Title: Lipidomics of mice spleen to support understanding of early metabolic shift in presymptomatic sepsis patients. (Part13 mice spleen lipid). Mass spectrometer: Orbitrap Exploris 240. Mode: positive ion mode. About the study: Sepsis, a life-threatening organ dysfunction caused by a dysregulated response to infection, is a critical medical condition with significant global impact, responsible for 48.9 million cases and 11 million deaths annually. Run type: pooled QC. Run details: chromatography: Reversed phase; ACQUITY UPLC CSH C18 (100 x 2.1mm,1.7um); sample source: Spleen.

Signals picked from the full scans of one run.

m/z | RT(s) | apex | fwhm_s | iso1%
1147.218 | 584 | 9.5e5 | 9 | -
953.303 | 584 | 7.7e5 | 15 | -
814.612 | 585 | 1.3e6 | 10 | -
778.577 | 585 | 1.0e6 | 9 | 48
952.301 | 585 | 7.6e5 | 14 | -
930.267 | 585 | 6.9e5 | 9 | -
770.606 | 586 | 2.7e6 | 11 | 51
848.556 | 586 | 2.7e6 | 8 | -
1132.201 | 586 | 2.1e6 | 10 | 97
814.535 | 586 | 1.3e6 | 10 | -
894.554 | 586 | 8.6e5 | 10 | -
907.243 | 586 | 8.4e5 | 9 | -
954.301 | 586 | 8.2e5 | 14 | -
824.556 | 586 | 7.1e5 | 8 | 49
850.562 | 586 | 6.5e5 | 3 | -
966.317 | 586 | 6.3e5 | 51 | -
883.689 | 586 | 6.3e5 | 12 | 59
808.584 | 586 | 2.3e6 | 10 | 52
424.778 | 586 | 5.0e5 | 12 | 46
720.549 | 586 | 5.0e5 | 9 | 56
1194.220 | 588 | 7.6e5 | 11 | -
895.072 | 588 | 1.1e6 | 10 | 88
895.094 | 588 | 9.3e5 | 7 | -
900.184 | 589 | 5.2e6 | 9 | 30
918.115 | 589 | 3.7e6 | 10 | -
941.233 | 589 | 1.3e6 | 10 | -
920.112 | 589 | 9.3e5 | 10 | -
896.301 | 589 | 9.1e5 | 11 | -
877.160 | 589 | 4.2e6 | 10 | -
879.159 | 589 | 3.8e6 | 10 | 49
908.198 | 589 | 8.6e5 | 9 | -
1197.219 | 589 | 6.3e5 | 11 | -
920.202 | 590 | 4.6e6 | 7 | 86
878.161 | 590 | 3.8e6 | 11 | -
862.253 | 590 | 1.9e6 | 7 | -
863.253 | 590 | 1.7e6 | 6 | 54
909.201 | 590 | 1.0e6 | 8 | -
896.278 | 590 | 7.5e5 | 9 | -
1085.236 | 590 | 6.1e5 | 10 | -
818.568 | 590 | 5.7e5 | 11 | 82
818.208 | 591 | 5.8e5 | 5 | -
1165.137 | 591 | 5.8e5 | 12 | 110
917.115 | 591 | 6.6e6 | 10 | -
916.117 | 591 | 6.5e6 | 10 | -
901.134 | 591 | 3.4e6 | 9 | 58
900.141 | 591 | 3.3e6 | 10 | -
919.113 | 591 | 2.4e6 | 9 | -
1196.218 | 591 | 9.3e5 | 10 | -
896.092 | 591 | 7.4e5 | 8 | -
921.112 | 591 | 5.8e5 | 8 | -
942.231 | 591 | 5.1e5 | 12 | -
899.139 | 592 | 3.3e6 | 10 | -
1066.135 | 592 | 7.5e5 | 9 | -
809.653 | 592 | 7.4e5 | 11 | -
1195.220 | 592 | 6.8e5 | 14 | -
820.621 | 592 | 5.1e5 | 13 | -
954.246 | 593 | 2.0e6 | 10 | 50
692.523 | 593 | 1.1e6 | 11 | 40
854.249 | 593 | 8.6e5 | 16 | -
1050.205 | 593 | 8.1e5 | 11 | -
1073.235 | 594 | 2.7e6 | 11 | 89
1087.251 | 594 | 1.3e6 | 11 | 93
1086.246 | 594 | 1.1e6 | 12 | -
1065.133 | 594 | 7.6e5 | 9 | -
594.244 | 594 | 5.4e5 | 8 | 45
815.214 | 595 | 4.2e6 | 9 | 79
1067.133 | 595 | 6.7e5 | 10 | 53
878.288 | 595 | 6.2e5 | 8 | 79
852.250 | 595 | 2.8e6 | 24 | -
1100.266 | 595 | 2.6e6 | 11 | 99
795.569 | 595 | 1.2e6 | 22 | -
894.298 | 595 | 6.1e5 | 31 | -
1089.248 | 596 | 6.9e5 | 11 | -
1072.233 | 597 | 2.6e6 | 12 | -
937.306 | 597 | 1.2e6 | 14 | -
796.621 | 597 | 1.0e6 | 19 | 56
939.304 | 597 | 6.1e5 | 15 | -
938.305 | 599 | 1.1e6 | 14 | -
936.305 | 600 | 1.4e6 | 14 | -
1008.203 | 600 | 6.0e5 | 5 | -
1009.205 | 601 | 6.4e5 | 7 | 63
1023.176 | 601 | 6.6e5 | 10 | -
879.242 | 601 | 5.7e5 | 10 | 79
760.238 | 602 | 4.7e6 | 12 | 74
750.544 | 602 | 1.7e6 | 11 | 44
1033.277 | 602 | 1.5e6 | 11 | 56
1024.178 | 602 | 7.0e5 | 12 | 86
878.242 | 602 | 6.3e5 | 10 | -
1002.247 | 603 | 5.0e6 | 12 | 90
1058.311 | 603 | 3.2e6 | 10 | 86
1046.290 | 604 | 9.4e5 | 12 | 66
1030.280 | 605 | 4.0e6 | 14 | 80
955.287 | 605 | 7.2e5 | 6 | 78
954.285 | 605 | 6.6e5 | 9 | -
982.313 | 605 | 5.4e5 | 10 | 94
768.555 | 606 | 6.3e5 | 12 | 52
1044.293 | 607 | 2.2e6 | 13 | 66
748.586 | 607 | 2.1e6 | 11 | 36
1075.296 | 607 | 8.7e5 | 8 | 93
1026.284 | 607 | 6.4e6 | 10 | -
967.211 | 607 | 1.9e6 | 10 | 90
794.607 | 607 | 1.4e6 | 10 | 55
1074.297 | 607 | 7.1e5 | 8 | -
790.614 | 607 | 5.6e5 | 9 | -
1016.266 | 608 | 4.8e6 | 10 | -
971.206 | 608 | 6.3e5 | 9 | 42
1005.166 | 608 | 6.5e6 | 10 | 93
1040.300 | 608 | 5.9e6 | 9 | 88
989.184 | 608 | 1.5e6 | 10 | -
1011.252 | 608 | 1.3e6 | 10 | -
726.543 | 608 | 1.0e6 | 10 | -
824.557 | 608 | 5.8e5 | 7 | -
1027.284 | 609 | 6.3e6 | 10 | 86
808.583 | 609 | 2.8e6 | 10 | 51
991.185 | 609 | 2.7e6 | 10 | 64
990.191 | 609 | 2.4e6 | 10 | -
718.538 | 610 | 4.7e6 | 14 | -
1017.265 | 610 | 2.2e6 | 12 | 51
970.211 | 610 | 1.2e6 | 8 | -
1000.258 | 610 | 9.8e5 | 9 | 71
870.553 | 610 | 6.7e5 | 12 | -
875.180 | 610 | 6.2e5 | 8 | 67
1256.188 | 610 | 5.1e5 | 36 | -
814.622 | 610 | 1.2e6 | 15 | 24
1010.254 | 610 | 9.6e5 | 10 | -
999.249 | 610 | 6.6e5 | 12 | -
998.247 | 611 | 6.0e5 | 12 | -
1196.220 | 612 | 5.3e5 | 9 | 66
813.620 | 612 | 4.1e6 | 16 | -
719.541 | 612 | 2.0e6 | 15 | 31
709.515 | 614 | 6.4e5 | 22 | -
1072.234 | 616 | 5.4e6 | 9 | 103
224.128 | 616 | 1.0e6 | 135 | -
862.632 | 616 | 7.7e5 | 12 | 63
1067.133 | 616 | 7.6e5 | 10 | 59
1086.250 | 617 | 2.4e6 | 8 | 92
728.230 | 618 | 4.8e6 | 10 | 70
1071.219 | 618 | 8.2e5 | 9 | -
1065.134 | 618 | 7.7e5 | 9 | 86
1070.219 | 619 | 7.4e5 | 11 | -
1150.304 | 620 | 8.1e5 | 7 | -
1148.306 | 620 | 7.3e5 | 7 | -
804.284 | 621 | 2.0e6 | 6 | -
1134.198 | 621 | 1.1e6 | 6 | -
763.237 | 621 | 9.2e5 | 8 | -
893.212 | 621 | 5.8e5 | 3 | -
760.238 | 621 | 2.6e6 | 10 | -
840.171 | 621 | 1.8e6 | 5 | 81
891.283 | 621 | 1.6e6 | 5 | -
816.300 | 621 | 6.8e5 | 5 | -
1110.168 | 621 | 6.8e5 | 4 | -
930.249 | 621 | 5.9e5 | 5 | -
855.149 | 622 | 4.8e6 | 7 | 83
876.266 | 622 | 4.4e6 | 9 | 66
1160.232 | 622 | 4.3e6 | 8 | 104
890.283 | 622 | 1.7e6 | 5 | -
968.303 | 622 | 6.2e5 | 14 | -
1104.171 | 623 | 5.8e6 | 10 | 101
802.284 | 623 | 3.9e6 | 7 | 81
928.250 | 623 | 2.9e6 | 15 | -
983.316 | 623 | 2.7e6 | 8 | 80
860.236 | 623 | 2.7e6 | 8 | 84
954.281 | 623 | 1.2e6 | 6 | 74
1133.201 | 623 | 1.1e6 | 6 | -
805.284 | 623 | 9.8e5 | 6 | -
892.214 | 623 | 9.7e5 | 3 | -
1149.305 | 623 | 9.0e5 | 9 | -
745.261 | 623 | 2.3e6 | 8 | -
744.260 | 623 | 2.2e6 | 12 | -
361.026 | 625 | 1.9e6 | 12 | -
762.236 | 625 | 1.5e6 | 11 | -
967.249 | 625 | 3.7e6 | 10 | -
841.217 | 625 | 2.1e6 | 5 | -
1050.302 | 625 | 1.1e6 | 5 | -
982.313 | 626 | 3.3e6 | 8 | -
249.946 | 626 | 1.0e6 | 5 | -
1025.302 | 627 | 5.4e6 | 13 | -
285.010 | 627 | 4.9e6 | 12 | -
718.574 | 627 | 4.2e6 | 11 | 61
1023.216 | 627 | 3.8e6 | 13 | -
1024.304 | 627 | 3.7e6 | 10 | -
1013.306 | 627 | 2.7e6 | 11 | -
983.265 | 627 | 2.5e6 | 10 | -
1000.501 | 627 | 2.3e6 | 3 | -
372.102 | 627 | 2.0e6 | 11 | -
929.249 | 627 | 2.0e6 | 7 | -
341.018 | 627 | 1.8e6 | 10 | -
503.108 | 627 | 1.8e6 | 10 | -
388.394 | 627 | 1.5e6 | 39 | -
1039.315 | 627 | 4.5e6 | 14 | -
1002.175 | 627 | 3.1e6 | 8 | -
1049.299 | 627 | 1.8e6 | 12 | -
227.022 | 627 | 1.7e6 | 10 | -
250.318 | 627 | 1.4e6 | 12 | -
248.059 | 627 | 1.2e6 | 7 | -
268.978 | 628 | 6.0e6 | 12 | -
203.086 | 628 | 6.0e6 | 12 | -
1000.463 | 628 | 4.2e6 | 12 | 58
1060.349 | 628 | 3.8e6 | 6 | -
225.043 | 628 | 3.5e6 | 8 | -
